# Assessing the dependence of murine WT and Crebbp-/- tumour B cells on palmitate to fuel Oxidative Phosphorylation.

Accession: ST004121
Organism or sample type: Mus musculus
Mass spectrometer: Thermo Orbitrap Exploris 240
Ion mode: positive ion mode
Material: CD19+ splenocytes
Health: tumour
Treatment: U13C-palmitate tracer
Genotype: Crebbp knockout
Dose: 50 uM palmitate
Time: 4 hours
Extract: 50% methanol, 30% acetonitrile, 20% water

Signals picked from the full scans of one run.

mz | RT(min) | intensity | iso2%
398.160 | 8.38 | 1.2e5 | -
99.055 | 8.38 | 1.1e5 | -
210.112 | 8.38 | 9.9e4 | -
120.102 | 8.38 | 8.6e4 | -
297.588 | 8.40 | 5.1e5 | -
339.108 | 8.40 | 2.6e5 | -
307.575 | 8.40 | 2.1e5 | -
403.132 | 8.40 | 1.9e5 | -
390.103 | 8.40 | 1.6e5 | -
224.128 | 8.40 | 9.5e4 | -
375.098 | 8.40 | 8.3e4 | -
473.139 | 8.42 | 9.7e5 | -
339.093 | 8.42 | 2.8e5 | -
359.562 | 8.42 | 1.4e5 | -
341.100 | 8.42 | 1.4e5 | -
395.178 | 8.42 | 1.3e5 | -
176.103 | 8.42 | 1.1e5 | -
531.080 | 8.42 | 1.1e5 | -
212.138 | 8.42 | 9.8e4 | -
119.044 | 8.42 | 8.4e4 | -
418.147 | 8.42 | 6.4e4 | -
263.050 | 8.43 | 5.4e5 | -
74.024 | 8.43 | 2.0e5 | -
361.075 | 8.43 | 1.6e5 | -
336.577 | 8.43 | 1.3e5 | -
505.083 | 8.43 | 1.2e5 | -
152.047 | 8.43 | 1.1e5 | -
162.076 | 8.43 | 1.1e5 | -
117.038 | 8.43 | 9.8e4 | -
444.002 | 8.43 | 7.8e4 | -
363.082 | 8.43 | 7.5e4 | -
246.134 | 8.43 | 7.2e4 | -
138.058 | 8.45 | 4.9e5 | -
116.034 | 8.45 | 3.1e5 | -
311.599 | 8.45 | 2.7e5 | -
90.046 | 8.45 | 2.2e5 | -
339.080 | 8.45 | 1.3e5 | -
472.118 | 8.45 | 9.6e4 | -
365.105 | 8.45 | 8.2e4 | -
119.090 | 8.45 | 7.7e4 | -
